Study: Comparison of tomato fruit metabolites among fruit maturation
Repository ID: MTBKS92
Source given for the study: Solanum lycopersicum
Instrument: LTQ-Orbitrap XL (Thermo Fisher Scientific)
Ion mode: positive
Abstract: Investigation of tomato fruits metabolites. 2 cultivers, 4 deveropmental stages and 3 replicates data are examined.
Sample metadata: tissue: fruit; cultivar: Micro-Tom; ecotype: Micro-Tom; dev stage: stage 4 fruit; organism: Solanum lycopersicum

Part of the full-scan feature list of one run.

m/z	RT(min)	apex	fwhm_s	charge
118.395	25.48	3.0e5	11	-
1074.061	25.48	2.1e5	7	2
902.511	25.48	2.0e5	15	-
122.288	25.48	1.9e5	11	-
118.506	25.48	1.6e5	11	-
903.497	25.48	1.6e5	13	1
325.113	25.48	1.6e5	22	1
122.399	25.48	9.9e4	11	-
555.260	25.48	9.0e4	11	2
1082.575	25.48	8.5e4	11	1
560.237	25.48	8.4e4	13	2
561.256	25.48	7.3e4	11	2
559.733	25.48	6.8e4	11	-
1066.050	25.48	6.8e4	7	-
575.254	25.48	5.3e4	11	2
327.531	25.48	4.3e4	13	-
541.791	25.55	6.1e4	13	-
478.265	25.58	1.0e5	15	1
443.227	25.58	7.9e4	13	1
540.309	25.61	4.6e4	11	2
295.102	25.64	2.2e5	13	1
457.155	25.64	2.0e5	13	1
416.352	25.64	1.4e5	13	1
114.951	25.64	6.8e4	9	-
685.307	25.67	1.4e5	13	1
436.754	25.70	4.6e4	11	2
195.088	25.76	2.5e5	14	-
900.495	25.79	4.1e4	11	1
902.511	25.85	2.5e5	11	1
230.175	25.88	8.2e4	13	-
560.306	25.94	5.1e4	17	-
525.269	25.97	4.5e4	15	-
195.088	26.00	2.5e5	13	-
740.370	26.00	4.0e4	26	1
199.208	26.03	3.9e4	37	-
680.400	26.06	8.7e4	11	1
1136.549	26.06	6.3e4	11	1
577.291	26.06	4.9e4	11	2
909.612	26.16	2.5e5	11	2
909.362	26.19	2.4e5	11	2
909.111	26.19	1.3e5	13	-
844.381	26.19	8.6e4	15	1
235.176	26.22	5.1e4	24	-
1048.569	26.22	4.4e4	9	-
195.088	26.25	2.7e5	50	-
903.495	26.28	1.1e5	13	1
597.160	26.31	8.2e4	13	1
988.423	26.40	5.8e4	11	1
811.266	26.40	4.6e4	11	-
1024.406	26.46	8.2e4	9	-
1024.156	26.46	4.2e4	11	2
1024.907	26.46	4.0e4	9	-
679.166	26.53	3.0e5	11	1
499.123	26.53	2.2e5	11	1
517.134	26.53	1.7e5	11	1
1046.553	26.53	5.4e4	11	1
590.405	26.53	4.6e4	13	1
163.039	26.53	4.1e4	13	-
685.307	26.56	7.3e4	11	1
720.344	26.56	4.1e4	13	1
216.196	26.59	9.3e4	17	-
597.160	26.65	5.0e4	11	1
1348.675	26.65	4.2e4	9	-
627.171	26.68	4.6e4	17	1
807.345	26.71	6.4e4	17	1
275.200	26.71	4.3e4	20	-
523.254	26.74	6.1e4	15	1
582.276	26.93	7.7e4	13	1
826.370	26.96	6.7e4	11	1
195.088	27.11	2.5e5	19	-
807.345	27.14	2.8e5	11	1
645.292	27.14	1.6e5	11	1
823.340	27.14	1.2e5	13	1
430.368	27.27	5.9e4	13	1
592.421	27.30	3.8e5	11	1
533.301	27.30	3.5e5	11	2
295.102	27.30	9.2e4	15	-
457.155	27.30	7.7e4	15	-
325.113	27.30	5.7e4	17	-
510.327	27.42	6.9e4	17	1
195.088	27.45	2.6e5	18	-
235.184	27.54	7.1e4	54	-
235.186	27.57	4.5e4	19	-
596.328	27.61	6.2e4	20	1
558.291	27.61	6.0e4	13	-
275.201	27.61	4.9e4	17	-
523.254	27.64	6.3e4	13	1
541.264	27.64	5.6e4	13	-
235.176	27.79	7.6e4	47	-
1010.150	27.79	5.0e4	8	-
542.260	27.79	4.6e4	15	-
195.088	27.82	2.5e5	24	-
1050.548	27.85	4.8e4	10	1
594.400	27.85	4.3e4	13	1
127.039	28.10	3.5e5	142	-
1123.678	28.10	5.1e4	214	1
303.086	28.19	9.2e4	19	1
195.088	28.22	2.4e5	14	-
235.177	28.30	6.1e4	13	-
597.160	28.33	1.1e5	13	1
